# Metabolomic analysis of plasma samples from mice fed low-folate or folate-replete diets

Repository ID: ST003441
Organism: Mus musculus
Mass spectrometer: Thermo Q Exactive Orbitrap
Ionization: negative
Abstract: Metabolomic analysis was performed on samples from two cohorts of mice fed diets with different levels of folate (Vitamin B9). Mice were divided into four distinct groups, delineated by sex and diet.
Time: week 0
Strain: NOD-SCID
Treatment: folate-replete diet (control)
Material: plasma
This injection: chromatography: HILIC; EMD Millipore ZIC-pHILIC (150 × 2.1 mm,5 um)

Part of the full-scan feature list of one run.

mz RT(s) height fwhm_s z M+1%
280.904 722 4.4e4 36 - -
614.151 723 1.1e5 11 1 26
199.962 723 6.5e4 14 - -
322.931 723 5.9e4 10 - -
305.069 724 3.4e5 12 2 24
633.131 724 2.5e5 12 1 25
308.073 724 2.4e5 11 2 22
639.138 724 1.6e5 12 1 26
655.112 724 1.1e5 12 1 26
661.120 724 5.9e4 13 - -
335.903 724 4.8e4 43 - -
753.090 725 4.6e4 11 - -
189.041 727 6.1e4 14 - -
677.096 727 5.6e4 13 - -
275.024 727 5.3e4 19 - -
276.932 728 7.0e4 38 - -
259.013 728 4.0e4 36 - -
348.917 729 1.0e5 10 - -
140.979 729 4.2e4 37 - -
210.973 730 4.2e5 10 - -
366.928 730 2.6e5 10 1 22
340.932 730 2.6e5 8 1 19
270.939 730 1.8e5 10 - -
262.954 730 1.6e5 10 - -
554.125 730 1.2e5 11 1 28
209.976 730 1.0e5 10 - -
289.950 730 9.8e4 10 1 26
194.940 730 7.3e4 37 - -
290.947 730 6.6e4 8 - -
269.943 730 4.9e4 10 - -
418.909 730 4.6e4 8 - -
138.988 730 4.1e4 15 - -
287.954 731 2.3e5 10 - -
198.955 731 1.9e5 64 - -
365.932 731 6.1e4 10 - -
444.905 731 5.6e4 10 - -
197.958 731 4.8e4 51 - -
247.058 733 6.2e4 7 - -
373.040 733 5.3e4 6 - -
348.904 734 3.8e5 4 - -
238.901 734 8.1e4 5 - -
224.907 734 4.4e4 5 - -
270.926 735 2.6e5 5 - -
330.893 735 2.5e5 5 - -
216.919 735 1.7e5 6 - -
449.025 735 1.5e5 4 - -
253.915 735 1.3e5 8 - -
158.935 735 1.3e5 6 - -
260.874 735 7.7e4 5 - -
336.869 735 7.4e4 5 - -
356.889 735 6.8e4 6 - -
374.900 735 6.8e4 5 - -
278.912 735 6.5e4 8 - -
229.003 735 6.0e4 8 - -
200.987 735 4.6e4 10 - -
286.004 735 4.0e4 5 - -
238.892 736 1.6e5 6 - -
218.945 736 1.5e5 6 - -
254.912 736 1.5e5 8 - -
134.916 736 6.9e4 15 - -
456.809 737 3.0e5 13 - -
352.834 737 1.7e5 13 - -
79.957 737 1.1e5 9 - -
576.759 737 8.0e4 13 - -
156.927 737 7.4e4 12 - -
216.898 737 6.7e4 14 - -
175.937 738 1.3e5 11 - -
338.855 738 1.3e5 15 - -
472.783 738 1.2e5 8 - -
254.904 738 1.1e5 14 - -
458.804 738 7.2e4 11 - -
129.020 740 4.7e5 4 - -
96.964 740 2.6e5 5 - -
194.936 740 1.5e5 13 - -
194.916 740 1.0e5 6 - -
396.826 740 9.4e4 8 - -
280.891 740 7.8e4 11 - -
218.914 740 6.8e4 12 - -
374.854 740 4.6e4 12 - -
218.906 741 4.0e5 13 - -
97.960 741 3.5e5 11 - -
232.884 741 2.9e5 13 - -
176.934 741 1.3e5 12 - -
237.884 741 5.6e4 7 - -
414.821 741 5.6e4 8 - -
137.941 741 4.1e4 11 - -
380.851 741 4.1e4 9 - -
85.030 742 4.6e5 5 - -
254.895 742 4.0e5 8 - -
314.877 742 2.7e5 12 - -
292.895 742 1.6e5 8 - -
276.877 742 1.4e5 11 - -
294.887 742 1.1e5 13 - -
238.880 742 1.0e5 9 - -
198.919 742 9.1e4 9 - -
217.909 742 6.7e4 13 - -
198.928 742 6.5e4 11 - -
332.838 742 6.1e4 9 - -
120.938 742 5.3e4 16 - -
185.893 742 5.1e4 8 - -
358.869 742 5.1e4 12 - -
178.913 742 4.9e4 11 - -
547.946 742 4.7e4 15 - -
382.830 742 4.3e4 6 - -
374.844 742 4.1e4 7 - -
503.983 742 4.0e4 6 - -
330.843 743 2.8e5 12 - -
138.971 743 2.3e5 11 - -
434.814 743 2.0e5 11 1 19
406.016 743 1.7e5 12 - -
128.997 744 3.1e5 240 - -
96.964 744 2.5e5 8 - -
308.049 744 2.3e5 19 - -
450.791 744 1.2e5 12 - -
434.827 744 8.8e4 12 - -
136.940 744 7.3e4 18 - -
232.875 744 5.3e4 13 - -
125.900 745 2.4e5 8 - -
296.974 745 2.1e5 7 - -
554.765 745 5.9e4 11 - -
330.852 745 4.5e4 12 - -
143.108 747 3.9e5 62 - -
115.077 747 2.4e5 447 - -
312.933 747 1.5e5 7 - -
93.035 747 1.1e5 234 - -
427.998 747 7.9e4 14 - -
93.001 747 5.5e4 31 - -
295.977 747 4.7e4 6 - -
390.037 748 2.4e5 6 - -
408.924 748 1.2e5 7 - -
310.957 748 1.0e5 10 - -
206.946 748 1.0e5 6 - -
152.918 748 8.5e4 22 - -
430.906 748 5.7e4 6 - -
118.041 748 4.2e4 22 - -
169.124 748 4.1e4 28 - -
231.000 749 3.8e5 12 - -
126.989 749 2.3e5 11 - -
175.025 749 2.1e5 16 - -
194.869 749 1.5e5 191 - -
430.918 749 9.6e4 7 - -
432.939 749 9.1e4 6 - -
406.993 749 6.6e4 6 - -
310.970 750 5.0e5 8 - -
147.030 750 4.8e5 18 - -
212.990 750 4.6e5 13 1 12
450.949 750 4.4e5 6 1 22
125.900 750 2.0e5 7 - -
449.953 750 1.8e5 5 - -
217.017 750 1.7e5 12 - -
332.951 750 1.4e5 11 - -
405.017 750 1.0e5 7 - -
332.939 750 6.9e4 11 - -
232.997 750 6.4e4 11 - -
250.987 750 5.9e4 13 - -
213.002 751 2.6e5 13 - -
405.029 751 2.1e5 8 - -
246.978 751 9.8e4 8 - -
158.935 751 9.3e4 25 - -
169.000 751 6.3e4 13 - -
130.999 751 6.3e4 15 - -
228.976 751 5.5e4 12 - -
279.953 751 5.4e4 11 - -
336.869 751 5.3e4 18 - -
191.027 752 5.0e5 19 - -
234.984 752 1.7e5 14 - -
189.125 752 1.4e5 15 - -
295.997 752 1.3e5 8 - -
191.034 752 1.2e5 15 - -
252.982 752 9.9e4 14 - -
191.037 752 9.3e4 13 - -
310.979 752 8.4e4 13 - -
367.062 752 6.0e4 11 - -
427.012 752 5.9e4 6 - -
290.916 752 5.4e4 12 - -
632.175 752 5.3e4 19 - -
170.119 752 5.3e4 15 - -
288.919 752 4.5e4 12 - -
85.030 754 5.1e5 8 - -
190.952 754 1.8e5 11 - -
332.961 754 7.5e4 9 - -
191.048 754 7.4e4 15 - -
169.012 754 6.2e4 8 - -
426.999 754 5.9e4 9 - -
192.020 755 9.0e4 13 - -
142.051 755 4.1e4 13 - -
167.108 755 4.0e4 24 - -
260.874 755 4.0e4 22 - -
216.919 756 8.9e4 20 - -
191.044 756 4.3e4 8 - -
205.036 757 3.7e5 9 1 7
105.936 757 2.1e5 212 - -
161.094 757 8.4e4 31 - -
238.901 757 5.3e4 26 - -
76.970 758 4.1e5 25 - -
174.947 758 1.4e5 7 - -
251.042 758 6.3e4 15 - -
251.032 758 6.3e4 14 - -
118.952 758 4.5e4 55 - -
125.900 760 1.9e5 16 - -
285.155 760 1.2e5 12 - -
93.019 760 4.7e4 59 - -
273.014 760 4.6e4 12 - -
171.075 760 4.3e4 12 - -
191.051 760 4.0e4 18 - -
137.025 760 3.9e4 42 - -
96.970 761 4.9e5 7 - -
239.060 761 9.7e4 28 - -
216.982 762 1.9e5 12 - -
76.970 763 4.5e5 7 - -
357.084 763 3.3e5 12 1 18
305.048 763 1.3e5 17 - -
139.007 764 8.4e4 9 - -
191.088 764 8.3e4 8 - -
116.960 765 4.7e4 12 - -
886.559 765 4.5e4 45 - -
132.868 768 1.9e5 31 - -
236.912 768 4.1e4 31 - -
155.108 768 4.0e4 133 - -
197.958 769 5.1e4 68 - -
259.921 769 4.7e4 62 - -
162.960 770 9.4e4 14 - -
258.921 771 2.2e5 283 - -
78.959 771 1.3e5 30 - -
279.073 771 4.6e4 17 - -
154.999 773 1.5e5 12 - -
257.925 773 6.7e4 90 - -
335.903 773 5.0e4 51 - -
159.114 774 3.9e5 18 1 9
117.020 774 1.3e5 17 - -
313.186 774 4.4e4 15 - -
333.080 775 7.9e4 17 - -
174.947 776 1.7e5 43 - -
396.866 776 4.9e4 25 - -
173.046 776 4.0e4 45 - -
234.914 777 9.5e4 38 - -
122.968 777 9.3e4 55 - -
239.141 777 8.9e4 68 - -
308.058 777 5.8e4 86 - -
174.962 777 5.6e4 25 - -
140.072 778 4.6e4 42 - -
96.970 780 4.0e5 8 - -
194.906 781 1.0e5 28 - -
154.966 781 8.4e4 11 - -
312.892 781 4.3e4 20 - -
406.903 782 9.9e4 46 - -
252.925 782 6.3e4 37 - -
234.922 782 5.9e4 29 - -
210.932 782 4.0e4 23 - -
76.970 783 4.3e5 41 - -
139.007 783 1.9e5 28 - -
233.925 783 9.5e4 26 - -
280.903 783 6.3e4 78 - -
222.916 783 5.6e4 37 - -
370.870 783 4.9e4 22 - -
140.966 783 4.5e4 30 - -
170.997 784 2.1e5 28 - -
154.063 784 8.8e4 48 - -
306.077 784 4.6e4 66 - -
173.958 786 2.4e5 31 - -
162.961 786 1.5e5 37 - -
155.947 786 1.1e5 41 - -
208.935 786 1.1e5 23 - -
156.944 786 1.0e5 46 - -
158.944 786 5.3e4 50 - -
293.892 786 4.8e4 23 - -
292.892 787 2.3e5 22 - -
125.900 787 2.2e5 28 - -
174.955 787 1.6e5 32 - -
336.899 787 1.6e5 52 - -
310.903 787 1.5e5 25 - -
358.881 787 6.8e4 40 - -
196.929 787 6.2e4 50 - -
156.955 787 5.3e4 40 - -
286.912 787 4.7e4 19 - -
258.992 788 5.0e5 16 1 11
224.916 789 5.8e4 36 - -
206.047 790 7.7e4 85 - -
204.914 790 7.5e4 42 - -
220.937 790 6.0e4 88 - -
180.959 790 5.8e4 30 - -
194.940 792 9.8e4 48 - -
298.914 792 9.3e4 49 - -
228.932 793 9.8e4 41 - -
188.940 793 8.6e4 47 - -
134.973 793 7.6e4 40 - -
314.887 793 4.8e4 52 - -
320.896 795 6.1e4 46 - -
206.950 797 4.7e4 41 - -
78.959 798 8.2e4 5 - -
140.979 803 6.6e4 79 - -
78.959 804 7.7e4 18 - -
240.871 804 7.0e4 15 - -
125.901 804 6.0e4 10 - -
238.871 804 4.3e4 25 - -
246.992 805 4.1e4 16 - -
386.034 806 3.9e5 12 1 13
408.016 806 7.1e4 11 - -
234.873 806 4.8e4 18 - -
389.038 808 6.9e4 11 - -
237.872 808 4.6e4 16 - -
287.040 809 5.4e4 29 - -
319.064 810 2.7e5 39 1 11
334.143 812 4.1e4 27 - -
185.091 815 3.0e5 22 1 7
80.965 815 2.4e5 5 - -
265.058 815 2.2e5 24 - -
353.179 815 7.9e4 16 1 18
331.185 815 5.5e4 17 - -
419.151 815 5.1e4 19 - -
269.073 815 4.7e4 22 - -
229.081 815 4.2e4 29 - -
94.993 816 6.3e4 72 - -
96.009 817 4.0e4 98 - -
153.113 818 2.9e5 22 - -
314.190 818 6.1e4 28 - -
251.063 818 5.2e4 24 - -
203.089 820 1.1e5 25 1 13
291.056 820 1.1e5 28 - -
219.067 820 6.7e4 25 - -
181.060 820 6.5e4 24 - -
321.201 821 7.5e4 28 - -
285.039 821 4.5e4 29 - -
94.993 822 6.1e4 8 - -
243.082 822 4.0e4 31 - -
313.186 823 4.7e5 29 - -
261.008 823 2.6e5 16 1 11
80.965 823 2.5e5 8 - -
125.900 824 4.4e4 6 - -
78.959 828 6.2e4 60 - -
357.028 828 4.1e4 33 - -
228.932 833 5.9e4 16 - -
381.204 833 4.0e4 154 1 23
80.965 838 2.4e5 8 - -
341.193 838 2.2e5 14 1 13
221.155 839 4.7e4 230 - -
76.970 840 4.2e5 32 - -
315.046 840 5.0e4 36 - -
235.079 841 2.6e5 37 - -
362.149 841 5.9e4 36 - -
237.125 843 3.6e5 295 - -
80.965 843 2.7e5 8 - -
173.111 843 5.5e4 22 - -
455.015 843 4.0e4 31 - -
253.077 844 5.5e4 34 - -
347.071 844 5.4e4 22 - -
384.193 845 1.9e5 25 - -
293.064 845 1.7e5 28 - -
355.056 845 4.8e4 22 - -
156.078 846 4.3e5 19 1 7
238.109 846 9.1e4 306 1 13
125.900 846 9.0e4 16 - -
294.180 846 7.3e4 289 - -
271.082 846 6.5e4 23 - -
413.163 846 5.9e4 23 - -
705.452 846 5.8e4 12 1 27
619.308 846 4.2e4 16 - -
587.276 846 4.0e4 17 - -
521.328 847 4.8e5 13 1 23
347.217 847 3.4e5 16 1 15
174.102 847 1.9e5 22 1 6
565.294 847 1.6e5 14 1 25
695.444 847 1.4e5 11 1 41
385.174 847 8.8e4 17 - -
173.099 847 8.5e4 11 - -
357.225 847 7.5e4 16 - -
213.085 847 7.2e4 29 - -
543.312 847 6.4e4 14 - -
485.027 847 4.9e4 23 - -
489.158 847 4.8e4 18 - -
138.094 848 3.8e5 19 - -
379.207 848 3.1e5 18 1 7
391.181 848 2.1e5 23 1 14
531.337 848 1.5e5 13 1 16
173.097 848 1.1e5 11 - -
211.061 848 1.1e5 28 - -
182.110 848 7.2e4 22 - -
173.046 848 4.8e4 20 - -
445.194 848 4.6e4 18 - -
80.965 850 2.4e5 17 - -
95.980 850 1.8e5 42 - -
717.426 850 4.5e4 12 1 39
575.303 851 4.8e4 17 - -
401.189 851 4.4e4 22 - -
293.176 852 3.7e5 299 - -
229.062 852 8.8e4 26 - -
205.095 853 1.2e5 28 - -
279.069 854 5.8e4 32 - -
94.993 856 7.6e4 43 - -
301.051 857 1.2e5 42 1 9
187.071 857 5.5e4 26 - -
295.034 857 4.1e4 35 - -
114.936 865 7.3e4 6 - -
887.814 869 5.9e4 17 2 59
187.120 871 4.2e4 18 - -
887.313 873 7.0e4 18 - -
246.992 876 1.2e5 17 1 10
80.965 879 2.4e5 33 - -
78.959 882 4.7e4 5 - -
116.929 883 2.8e5 30 - -
